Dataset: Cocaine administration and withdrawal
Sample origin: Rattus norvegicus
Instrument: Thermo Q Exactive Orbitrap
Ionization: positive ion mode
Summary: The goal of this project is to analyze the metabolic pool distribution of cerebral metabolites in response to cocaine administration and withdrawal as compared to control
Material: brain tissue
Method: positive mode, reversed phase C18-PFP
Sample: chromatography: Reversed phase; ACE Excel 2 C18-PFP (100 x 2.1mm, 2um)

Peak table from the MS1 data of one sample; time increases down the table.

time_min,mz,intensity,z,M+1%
0.76,343.0,5.5e4,-,-
0.76,183.1,3.5e4,-,-
0.77,238.1,1.1e5,-,-
0.77,223.1,6.3e4,-,-
0.78,266.1,9.4e4,1,31
0.78,235.2,9.4e4,-,-
0.78,189.2,6.7e4,-,-
0.78,220.2,5.0e4,-,-
0.78,564.6,3.8e4,-,-
0.78,329.9,3.6e4,-,-
0.78,228.2,3.4e4,-,-
0.78,221.4,3.2e4,-,-
0.78,236.2,3.1e4,-,-
0.78,258.2,3.0e4,-,-
0.78,311.2,6.9e4,-,-
0.78,137.2,5.6e4,-,-
0.78,369.9,5.0e4,-,-
0.78,596.9,4.9e4,-,-
0.78,224.1,4.0e4,-,-
0.78,316.0,3.4e4,-,-
0.78,613.8,3.3e4,1,55
0.78,400.2,3.1e4,-,-
0.79,562.1,7.7e4,1,29
0.79,353.0,6.9e4,1,25
0.79,491.7,5.5e4,-,-
0.79,344.1,4.2e4,1,38
0.79,401.1,3.9e4,1,28
0.79,155.1,3.1e4,-,-
0.79,606.7,7.6e4,1,22
0.79,525.0,6.4e4,-,-
0.79,308.9,5.5e4,-,-
0.79,315.0,5.1e4,-,-
0.80,775.3,9.3e4,-,-
0.80,428.6,8.4e4,-,-
0.80,775.9,6.7e4,-,-
0.80,757.9,5.0e4,-,-
0.80,202.1,3.6e4,-,-
0.81,775.5,1.4e5,-,-
0.81,602.8,6.9e4,1,28
0.81,171.1,1.2e5,-,-
0.81,678.8,8.2e4,1,27
0.81,760.0,5.2e4,1,45
0.81,594.1,4.3e4,1,39
0.81,910.7,4.2e4,-,-
0.81,990.7,4.1e4,1,39
0.81,365.3,3.5e4,-,-
0.81,486.1,3.5e4,-,-
0.81,659.6,3.4e4,-,-
0.81,276.3,3.3e4,-,-
0.82,203.1,8.2e4,-,-
0.82,577.5,5.4e4,-,-
0.82,672.0,4.4e4,1,46
0.82,325.0,4.3e4,-,-
0.82,348.9,3.2e4,-,-
0.83,809.9,1.5e5,1,40
0.83,473.0,5.0e4,1,18
0.83,269.1,3.1e4,-,-
0.83,322.8,5.5e4,-,-
0.84,232.1,3.3e4,-,-
0.85,123.1,1.0e5,-,-
0.85,192.1,8.2e4,-,-
0.85,212.2,7.0e4,-,-
0.85,295.2,3.3e4,1,21
0.85,246.3,3.3e4,-,-
0.86,135.1,1.1e5,-,-
0.86,391.1,4.3e4,-,-
0.86,196.1,3.7e4,-,-
0.86,410.2,3.5e4,1,33
0.87,413.7,4.4e4,1,31
0.87,251.2,3.9e4,-,-
0.87,149.2,3.9e4,-,-
0.88,129.2,1.1e5,-,-
0.88,130.2,6.8e4,-,-
0.88,351.2,5.7e4,1,21
0.89,648.7,8.4e4,1,24
0.89,764.7,5.9e4,1,30
0.89,756.1,3.3e4,1,43
0.90,666.1,1.2e5,-,-
0.90,267.2,1.1e5,1,18
0.90,720.0,3.3e4,-,-
0.90,249.1,8.7e4,-,-
0.90,143.2,4.1e4,-,-
0.92,212.1,3.6e4,-,-
0.92,416.8,1.1e5,1,16
0.92,180.1,6.5e4,-,-
0.92,391.0,6.3e4,1,26
0.92,194.2,4.4e4,-,-
0.93,257.1,1.1e5,1,15
0.93,256.1,4.9e4,-,-
0.93,141.2,4.4e4,-,-
0.93,239.2,3.1e4,-,-
0.93,231.1,3.1e4,-,-
0.94,348.3,5.2e4,1,21
0.94,261.4,3.5e4,-,-
0.94,456.0,3.2e4,-,-
0.94,534.0,1.3e5,-,-
0.95,247.2,7.8e4,-,-
0.95,206.5,5.6e4,-,-
0.95,209.0,5.0e4,-,-
0.95,304.1,3.8e4,-,-
0.95,248.1,3.4e4,-,-
0.96,297.9,4.6e4,-,-
0.96,158.2,4.0e4,-,-
0.96,269.2,3.0e4,-,-
0.96,360.8,6.9e4,1,35
0.96,261.9,6.9e4,-,-
0.96,209.3,4.9e4,-,-
0.97,360.5,1.2e5,1,20
0.97,522.0,4.1e4,-,-
0.98,388.8,6.9e4,-,-
0.98,112.2,4.3e4,-,-
0.98,311.9,9.3e4,-,-
0.98,425.0,6.6e4,1,17
0.98,265.2,5.3e4,-,-
0.99,212.1,7.7e4,1,23
0.99,233.1,4.7e4,-,-
0.99,192.2,4.0e4,-,-
1.00,157.2,5.7e4,-,-
1.00,242.8,4.4e4,-,-
1.00,219.1,1.5e5,1,19
1.00,286.1,5.1e4,1,21
1.00,238.2,3.8e4,-,-
1.00,182.1,3.2e4,-,-
1.00,242.5,3.2e4,-,-
1.01,946.1,9.7e4,1,37
1.01,648.8,4.0e4,-,-
1.02,274.0,3.9e4,-,-
1.02,225.0,6.9e4,1,21
1.04,567.7,6.0e4,-,-
1.05,828.1,1.1e5,-,-
1.05,641.7,9.5e4,-,-
1.05,810.8,9.0e4,1,35
1.05,647.0,3.3e4,-,-
1.05,454.1,1.2e5,1,18
1.05,227.5,1.0e5,1,23
1.05,247.1,6.7e4,-,-
1.05,642.4,5.2e4,-,-
1.05,882.1,5.1e4,1,47
1.05,117.3,4.5e4,-,-
1.05,183.1,3.1e4,-,-
1.06,242.2,6.0e4,-,-
1.06,184.1,4.7e4,-,-
1.06,335.9,4.5e4,-,-
1.06,926.8,3.5e4,-,-
1.07,338.8,1.3e5,-,-
1.07,279.8,9.4e4,1,29
1.07,204.1,8.2e4,-,-
1.07,229.9,5.1e4,-,-
1.07,259.0,3.6e4,-,-
1.07,313.9,3.3e4,1,19
1.08,108.2,1.2e5,-,-
1.08,203.1,1.1e5,-,-
1.08,192.2,7.2e4,-,-
1.08,921.8,4.1e4,1,45
1.09,187.0,5.3e4,-,-
1.09,935.9,4.9e4,-,-
1.09,997.6,4.7e4,-,-
1.09,371.0,4.5e4,-,-
1.09,292.1,3.8e4,-,-
1.09,927.9,3.1e4,-,-
1.10,185.1,1.4e5,-,-
1.10,186.1,9.0e4,-,-
1.10,352.8,8.8e4,1,33
1.10,933.0,5.0e4,1,67
1.10,924.5,4.2e4,-,-
1.10,838.9,3.3e4,-,-
1.10,144.4,3.1e4,-,-
1.10,343.8,3.1e4,-,-
1.10,327.8,9.5e4,1,12
1.10,488.0,9.2e4,-,-
1.10,925.2,4.3e4,-,-
1.10,916.9,3.4e4,-,-
1.11,107.2,1.5e5,-,-
1.11,136.2,8.0e4,-,-
1.11,823.9,7.5e4,-,-
1.11,839.9,5.9e4,1,69
1.11,655.4,5.6e4,-,-
1.11,981.1,5.2e4,-,-
1.11,503.5,4.5e4,-,-
1.11,212.9,6.1e4,-,-
1.11,298.9,4.6e4,-,-
1.11,918.0,4.0e4,-,-
1.11,993.6,3.3e4,1,78
1.12,485.6,1.2e5,1,31
1.12,198.1,1.0e5,-,-
1.12,133.2,9.6e4,-,-
1.12,653.6,7.2e4,-,-
1.12,652.8,6.3e4,-,-
1.12,982.7,5.9e4,-,-
1.12,485.0,4.6e4,-,-
1.12,209.5,4.1e4,-,-
1.12,487.0,3.6e4,-,-
1.12,815.0,3.2e4,-,-
1.13,300.0,1.2e5,-,-
1.13,293.9,6.9e4,1,22
1.13,316.9,1.3e5,1,24
1.13,300.8,9.9e4,-,-
1.13,261.3,8.3e4,-,-
1.13,333.9,4.2e4,-,-
1.13,296.9,4.1e4,-,-
1.14,285.9,1.2e5,1,25
1.14,250.2,1.1e5,1,23
1.14,454.1,9.7e4,1,24
1.14,215.2,6.8e4,-,-
1.14,262.2,5.5e4,1,21
1.14,289.1,4.7e4,-,-
1.14,349.9,4.7e4,1,34
1.14,497.6,3.5e4,1,47
1.14,375.2,3.2e4,-,-
1.14,258.1,8.0e4,-,-
1.14,224.2,6.5e4,-,-
1.14,275.1,3.4e4,-,-
1.14,349.3,3.3e4,-,-
1.15,189.2,3.7e4,-,-
1.16,209.2,3.2e4,-,-
1.16,88.2,6.2e4,-,-
1.16,127.2,4.2e4,-,-
1.17,80.3,5.3e4,-,-
1.17,159.2,3.3e4,-,-
1.18,990.2,4.8e4,-,-
1.18,209.9,3.3e4,-,-
1.20,594.2,4.1e4,-,-
1.20,228.2,3.8e4,-,-
1.20,804.1,3.1e4,-,-
1.20,324.0,8.2e4,-,-
1.20,286.4,6.7e4,-,-
1.20,596.3,3.1e4,1,31
1.22,675.2,1.4e5,-,-
1.22,666.7,1.3e5,1,20
1.22,675.9,1.1e5,-,-
1.22,211.1,5.0e4,-,-
1.22,677.5,4.3e4,-,-
1.22,372.0,3.9e4,-,-
1.22,666.4,1.0e5,-,-
1.22,667.1,8.6e4,1,32
1.22,740.2,5.5e4,-,-
1.23,730.0,8.8e4,-,-
1.23,738.3,7.4e4,-,-
1.23,648.9,6.3e4,-,-
1.23,748.8,4.2e4,-,-
1.23,758.5,4.2e4,1,43
1.23,824.2,3.7e4,1,38
1.23,765.7,3.1e4,-,-
1.24,460.0,7.2e4,-,-
1.24,341.9,6.8e4,1,19
1.24,811.0,6.5e4,-,-
1.24,144.3,4.4e4,-,-
1.24,918.1,1.1e5,1,66
1.24,827.9,6.3e4,-,-
1.24,325.0,5.5e4,-,-
1.24,999.4,5.4e4,-,-
1.24,819.3,5.0e4,-,-
1.24,839.5,4.1e4,1,31
1.24,991.8,3.7e4,-,-
1.24,217.1,3.2e4,-,-
1.25,909.5,1.2e5,1,91
1.25,904.4,1.2e5,-,-
1.25,905.4,1.1e5,1,17
1.25,896.5,8.8e4,1,27
1.25,990.5,7.6e4,1,94
1.25,982.2,7.2e4,-,-
1.25,823.6,4.1e4,-,-
1.25,999.7,4.0e4,-,-
1.25,892.0,3.5e4,-,-
1.25,158.2,3.3e4,-,-
1.26,977.3,1.2e5,1,34
1.26,901.7,7.5e4,1,26
1.26,896.0,7.0e4,1,33
1.26,360.2,6.4e4,1,33
1.26,981.9,5.6e4,-,-
1.26,974.2,3.4e4,-,-
1.26,973.9,4.6e4,1,36
1.26,213.1,4.0e4,-,-
1.26,89.2,3.3e4,-,-
1.27,478.2,6.9e4,1,31
1.27,304.2,5.5e4,-,-
1.28,269.2,8.6e4,1,31
1.28,330.7,6.4e4,-,-
1.28,177.1,5.4e4,-,-
1.28,204.2,3.8e4,-,-
1.28,332.1,1.3e5,-,-
1.28,353.9,1.1e5,-,-
1.28,253.1,7.6e4,1,18
1.28,172.2,4.5e4,-,-
1.28,442.1,3.6e4,1,28
1.29,387.2,1.1e5,1,26
1.29,368.9,5.6e4,1,39
1.29,376.2,5.5e4,1,24
1.29,161.4,5.4e4,-,-
1.29,96.1,3.8e4,-,-
1.29,146.2,9.4e4,-,-
1.29,353.0,7.3e4,-,-
1.29,298.0,5.8e4,1,33
1.30,289.4,9.3e4,1,24
1.30,193.1,6.4e4,-,-
1.31,261.9,7.7e4,-,-
1.31,157.1,5.2e4,-,-
1.31,189.2,3.3e4,-,-
1.32,487.9,1.3e5,-,-
1.32,330.0,1.2e5,-,-
1.32,749.1,4.7e4,-,-
1.32,385.2,3.1e4,-,-
1.32,140.2,3.0e4,-,-
1.33,533.9,1.2e5,1,26
1.33,592.7,1.2e5,1,21
1.33,371.0,1.1e5,1,31
1.33,673.7,1.1e5,-,-
1.33,607.5,6.7e4,-,-
1.33,113.2,6.2e4,-,-
1.33,548.6,5.0e4,1,27
1.33,425.7,4.4e4,1,26
1.33,370.5,4.1e4,-,-
1.33,240.2,3.2e4,-,-
1.33,364.0,9.3e4,-,-
1.33,269.2,6.8e4,-,-
1.33,428.5,4.0e4,-,-
1.33,548.8,3.3e4,1,41
1.34,205.2,5.8e4,-,-
1.34,349.1,5.7e4,-,-
1.34,544.0,3.9e4,1,42
1.35,326.2,1.4e5,1,25
1.35,201.2,5.0e4,-,-
1.35,400.1,4.8e4,-,-
1.35,206.1,4.8e4,-,-
1.35,120.2,4.1e4,-,-
1.35,203.2,3.8e4,-,-
1.35,278.1,9.8e4,-,-
1.35,199.1,3.2e4,-,-
1.36,255.3,6.4e4,-,-
1.36,510.1,5.5e4,1,36
1.36,232.1,4.4e4,-,-
1.37,174.2,1.5e5,-,-
1.37,151.1,8.8e4,-,-
1.37,180.2,7.8e4,-,-
1.37,440.1,3.1e4,-,-
1.37,383.0,8.5e4,1,23
1.37,236.1,3.6e4,-,-
1.37,305.2,3.2e4,-,-
1.37,295.2,3.0e4,-,-
1.38,218.1,5.6e4,-,-
1.38,226.2,3.8e4,-,-
1.38,258.0,3.4e4,-,-
1.39,162.0,1.3e5,-,-
1.39,364.9,9.0e4,-,-
1.39,311.0,6.7e4,-,-
1.39,103.2,5.6e4,-,-
1.39,288.4,4.6e4,-,-
1.39,330.4,4.3e4,-,-
1.39,319.2,3.5e4,-,-
1.39,357.2,3.4e4,1,30
1.39,485.8,4.0e4,1,19
1.40,259.1,1.1e5,-,-
1.41,208.1,4.4e4,-,-
1.41,359.9,6.0e4,-,-
1.41,176.2,5.3e4,-,-
1.41,305.8,3.1e4,-,-
1.42,149.1,4.5e4,-,-
1.42,339.2,4.3e4,-,-
1.42,219.1,3.7e4,-,-
1.42,289.1,3.7e4,-,-
1.42,304.2,3.4e4,-,-
1.42,275.2,7.8e4,-,-
1.42,406.9,5.0e4,-,-
1.42,211.0,3.5e4,-,-
1.42,362.1,3.3e4,-,-
1.44,220.9,7.9e4,-,-
1.44,577.8,6.0e4,1,36
1.44,312.6,5.4e4,-,-
1.44,479.7,4.2e4,-,-
1.44,191.3,3.6e4,-,-
1.44,299.3,3.5e4,-,-
1.44,249.0,7.3e4,-,-
1.44,468.4,6.5e4,-,-
1.44,293.9,6.1e4,-,-
1.44,699.9,5.7e4,1,24
1.44,657.6,5.3e4,-,-
1.44,484.9,3.0e4,-,-
1.45,406.8,1.3e5,1,17
1.45,333.8,5.8e4,-,-
1.45,423.9,4.6e4,-,-
1.45,237.1,4.4e4,-,-
1.45,235.8,4.2e4,-,-
1.46,105.2,8.8e4,-,-
1.46,350.9,9.8e4,1,29
1.46,391.1,4.2e4,1,27
1.46,208.1,3.6e4,-,-
1.46,431.3,3.1e4,-,-
1.46,155.2,3.0e4,-,-
1.47,220.1,1.3e5,-,-
1.47,196.0,6.0e4,-,-
1.47,186.1,5.8e4,-,-
1.47,216.2,3.3e4,-,-
1.48,536.2,1.2e5,-,-
1.48,566.8,7.5e4,-,-
1.48,152.2,5.2e4,-,-
1.48,215.2,3.2e4,-,-
1.48,279.0,1.3e5,-,-
1.48,138.2,9.6e4,-,-
1.48,176.2,5.7e4,-,-
1.48,329.1,4.2e4,-,-
